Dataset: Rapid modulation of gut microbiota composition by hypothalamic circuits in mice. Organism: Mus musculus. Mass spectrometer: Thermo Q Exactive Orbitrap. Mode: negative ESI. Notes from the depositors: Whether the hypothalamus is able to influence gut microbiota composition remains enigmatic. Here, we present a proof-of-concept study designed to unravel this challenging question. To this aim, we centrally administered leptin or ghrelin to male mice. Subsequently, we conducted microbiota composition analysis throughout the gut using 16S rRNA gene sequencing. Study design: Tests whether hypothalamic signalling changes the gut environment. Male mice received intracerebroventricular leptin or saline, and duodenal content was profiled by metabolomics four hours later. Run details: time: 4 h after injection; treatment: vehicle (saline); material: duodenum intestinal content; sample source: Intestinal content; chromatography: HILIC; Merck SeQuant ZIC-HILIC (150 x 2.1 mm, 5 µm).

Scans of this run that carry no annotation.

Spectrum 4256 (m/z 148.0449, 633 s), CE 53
91.9915 <100>  74.6332 <62>  66.3592 <57>

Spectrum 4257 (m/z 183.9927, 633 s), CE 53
113.9897 <17>  98.9790 <12>  91.9930 <20>  69.9991 <36>  68.9957 <100>  62.0093 <12>  59.9655 <13>  54.0181 <12>

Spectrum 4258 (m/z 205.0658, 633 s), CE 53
205.0638 <67>  182.6393 <58>  150.5579 <49>  147.5929 <57>  98.3236 <56>  97.3405 <51>  91.9910 <100>  80.4364 <53>  79.2454 <56>  78.5017 <61>  73.8195 <52>  63.3949 <49>  63.1014 <51>  57.1691 <46>  51.9123 <46>

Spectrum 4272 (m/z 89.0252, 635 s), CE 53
89.0252 <100>  87.0095 <3>  71.0140 <5>  52.9042 <2>

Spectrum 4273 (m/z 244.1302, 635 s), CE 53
244.1303 <100>  116.0733 <44>  112.0432 <16>  79.1001 <17>  65.9002 <15>  58.0298 <23>

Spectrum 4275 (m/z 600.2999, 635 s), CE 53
600.3012 <100>  253.1675 <14>  199.0728 <22>  149.9041 <17>  128.0370 <52>  91.9945 <31>  91.9882 <32>  88.0411 <30>  83.0257 <14>  82.0306 <21>  73.0410 <22>  68.0823 <11>

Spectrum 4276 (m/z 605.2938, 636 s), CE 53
605.2920 <100>  423.8224 <22>  400.3311 <22>  240.1719 <25>  122.8856 <19>  100.0234 <21>  91.9938 <28>  91.9892 <39>  87.0861 <20>  74.0251 <36>  59.0301 <17>

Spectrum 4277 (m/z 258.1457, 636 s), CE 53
258.1457 <58>  221.8433 <100>  219.8461 <44>  196.1463 <30>  184.8782 <44>  129.1046 <34>  93.8792 <22>

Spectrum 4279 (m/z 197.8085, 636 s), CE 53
162.8402 <100>  158.3962 <55>  142.3602 <52>  104.5750 <55>  87.1681 <48>  82.1206 <47>  77.5880 <44>  71.1966 <44>  69.4613 <43>  53.0725 <43>

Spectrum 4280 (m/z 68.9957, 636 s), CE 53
62.7372 <100>  53.5271 <95>  53.2733 <90>

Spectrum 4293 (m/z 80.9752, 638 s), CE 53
66.8326 <100>

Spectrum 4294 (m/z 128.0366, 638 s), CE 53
128.0365 <100>  94.9514 <5>  91.9902 <7>  82.9855 <5>

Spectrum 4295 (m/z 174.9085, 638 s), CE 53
108.4913 <40>  103.6992 <44>  101.1691 <43>  87.0094 <100>  66.0407 <41>  64.4874 <42>  64.3664 <41>  63.3078 <41>  58.7460 <43>  57.1142 <40>

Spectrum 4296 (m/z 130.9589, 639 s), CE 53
94.9009 <51>  91.9900 <100>  87.0461 <61>  57.8982 <45>

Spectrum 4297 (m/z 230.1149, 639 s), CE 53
133.0496 <8>  116.0730 <11>  113.9905 <17>  112.9871 <14>  104.9934 <8>  104.0840 <9>  91.9927 <10>  69.9992 <24>  68.9958 <100>

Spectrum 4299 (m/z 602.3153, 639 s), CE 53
602.3159 <77>  348.0237 <69>  186.1259 <66>  152.1192 <64>  91.9914 <100>  89.1100 <60>  73.0410 <77>  69.8794 <52>

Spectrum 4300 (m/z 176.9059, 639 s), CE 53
126.8151 <94>  112.5818 <84>  86.0786 <86>  68.3869 <77>  53.2172 <70>  52.8336 <72>  51.8494 <100>

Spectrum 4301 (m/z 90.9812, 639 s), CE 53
77.6828 <100>  50.2227 <82>

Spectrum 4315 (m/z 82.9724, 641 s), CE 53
79.6267 <96>  75.6223 <100>  69.4805 <89>  58.2251 <81>  51.4823 <86>

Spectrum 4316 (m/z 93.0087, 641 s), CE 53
93.0106 <100>  70.0571 <52>  65.0147 <65>  56.8905 <47>

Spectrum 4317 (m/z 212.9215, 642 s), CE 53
139.1219 <30>  128.9610 <100>  91.9933 <44>  91.9878 <41>  86.0613 <20>  53.9416 <17>

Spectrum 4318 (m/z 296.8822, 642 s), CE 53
177.1976 <33>  128.9611 <100>  79.9579 <26>

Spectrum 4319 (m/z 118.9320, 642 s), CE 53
101.0898 <95>  88.6075 <90>  85.0374 <100>  83.6053 <99>  83.0439 <88>  65.5021 <93>  65.4491 <94>  59.0963 <91>

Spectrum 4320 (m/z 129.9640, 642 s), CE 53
120.8024 <30>  91.9915 <100>  73.6790 <31>  51.7051 <24>

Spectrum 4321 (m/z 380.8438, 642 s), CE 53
231.1367 <36>  134.1059 <32>  128.9608 <100>  60.0246 <26>

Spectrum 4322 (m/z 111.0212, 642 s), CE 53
111.0214 <100>  102.0353 <9>  99.7892 <8>  91.9900 <13>  77.6256 <7>  55.5401 <8>  55.1734 <8>  52.8742 <7>

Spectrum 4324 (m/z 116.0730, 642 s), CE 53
116.0732 <100>  88.2832 <34>  78.8309 <32>  72.6138 <30>  69.2266 <36>  64.7411 <39>  62.9741 <30>  62.3942 <33>  57.6819 <30>

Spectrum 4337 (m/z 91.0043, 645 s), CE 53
88.6663 <87>  77.8400 <86>  75.2966 <100>  60.0479 <99>  58.0150 <72>  54.5572 <81>  53.3825 <75>

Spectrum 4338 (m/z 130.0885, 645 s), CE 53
130.0889 <100>  115.1039 <14>  91.9937 <16>  91.9887 <25>

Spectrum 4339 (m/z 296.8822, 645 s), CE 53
234.1417 <52>  130.9591 <60>  128.9605 <57>  110.1019 <40>  91.9941 <100>  91.9882 <94>  77.9634 <43>  57.0564 <38>
